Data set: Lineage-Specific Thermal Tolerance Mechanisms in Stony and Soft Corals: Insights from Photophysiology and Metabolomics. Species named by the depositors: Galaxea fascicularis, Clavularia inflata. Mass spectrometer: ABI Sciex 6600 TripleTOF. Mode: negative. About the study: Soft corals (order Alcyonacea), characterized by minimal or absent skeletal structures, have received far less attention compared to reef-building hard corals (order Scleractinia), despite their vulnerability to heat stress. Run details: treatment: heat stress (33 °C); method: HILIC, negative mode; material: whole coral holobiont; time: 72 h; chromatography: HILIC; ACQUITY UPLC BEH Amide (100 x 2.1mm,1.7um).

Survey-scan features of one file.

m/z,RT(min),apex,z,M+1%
659.249,7.28,6.6e3,1,26
404.102,7.30,1.8e4,1,16
341.107,7.30,1.3e4,1,14
566.153,7.33,5.1e3,1,20
597.838,7.35,4.0e3,2,56
275.087,7.36,3.6e3,-,-
1196.683,7.36,2.9e3,-,-
230.125,7.37,4.7e3,-,-
831.380,7.42,3.8e3,1,33
699.303,7.46,5.3e3,1,29
566.153,7.51,3.9e3,1,16
503.158,7.53,3.3e3,1,22
1166.456,7.69,2.6e3,2,74
606.786,7.69,2.7e3,2,60
537.137,7.87,8.3e3,1,27
404.129,7.87,2.5e3,1,16
257.076,7.88,3.8e3,-,-
174.992,7.94,6.1e3,-,-
238.891,7.96,1.8e4,-,-
340.835,7.96,9.0e3,-,-
400.846,7.96,6.5e3,1,11
159.014,8.00,6.1e3,-,-
217.002,8.01,1.6e4,-,-
577.194,8.03,4.8e3,1,17
321.598,8.09,1.1e4,2,25
666.182,8.09,7.3e3,-,-
665.211,8.09,4.0e3,-,-
201.025,8.12,3.7e4,1,21
797.251,8.18,3.5e3,1,29
203.023,8.20,6.7e3,-,-
398.822,8.24,1.1e4,-,-
632.196,8.31,1.5e4,2,55
662.205,8.31,4.0e3,1,19
827.263,8.32,3.3e3,1,30
338.892,8.59,3.4e3,-,-
236.991,9.24,4.5e3,-,-
267.145,9.26,3.5e3,-,-
78.959,9.46,6.3e3,-,-
439.110,9.61,3.0e3,-,-
517.087,9.61,2.6e3,-,-
176.894,9.67,2.5e3,-,-
337.902,9.68,1.5e4,-,-
339.902,9.68,6.9e3,-,-
154.947,9.70,3.2e4,-,-
172.957,9.70,3.0e4,-,-
166.983,9.70,4.6e3,-,-
173.957,9.70,2.9e3,-,-
156.944,9.71,2.8e3,-,-
136.936,9.72,9.6e3,-,-
313.929,9.72,4.0e3,-,-
310.900,9.72,3.9e3,-,-
233.923,9.72,2.8e3,-,-
232.923,9.73,1.8e4,-,-
292.890,9.73,1.2e4,1,18
196.993,9.73,3.4e3,-,-
155.946,9.73,3.2e3,-,-
174.954,9.73,3.2e3,-,-
286.911,9.73,2.9e3,-,-
234.921,9.73,2.6e3,-,-
274.880,9.73,2.5e3,-,-
208.933,9.79,2.9e3,-,-
194.905,9.81,2.6e4,-,-
396.863,9.81,4.1e3,-,-
560.871,9.85,3.8e3,-,-
195.905,9.87,4.2e3,-,-
336.896,9.89,1.7e4,-,-
272.882,9.89,1.0e4,-,-
273.882,9.97,2.4e3,-,-
300.966,9.99,3.5e3,-,-
338.895,9.99,3.1e3,-,-
358.878,9.99,4.3e3,-,-
335.900,9.99,3.7e3,-,-
440.870,10.02,3.5e3,-,-
259.921,10.03,2.5e3,-,-
380.904,10.21,3.6e3,-,-
340.925,10.22,3.1e3,-,-
440.868,10.29,3.0e3,-,-
267.143,10.29,2.8e3,-,-
258.920,10.30,1.6e4,-,-
339.925,10.30,1.6e4,1,21
257.924,10.30,4.8e3,-,-
380.903,10.36,4.3e3,-,-
343.897,10.36,3.9e3,1,21
338.929,10.36,3.7e3,-,-
259.920,10.36,3.4e3,-,-
280.901,10.36,2.8e3,-,-
300.968,10.37,3.0e3,-,-
249.756,10.38,5.4e3,-,-
357.936,10.46,3.0e3,-,-
60.993,10.58,1.4e4,-,-
249.758,10.64,3.3e3,-,-
188.938,10.76,2.8e3,-,-
223.029,10.77,2.5e3,-,-
249.757,11.13,2.7e3,-,-
223.027,11.38,2.9e3,-,-
316.889,11.43,5.7e3,-,-
293.176,11.83,2.6e3,-,-
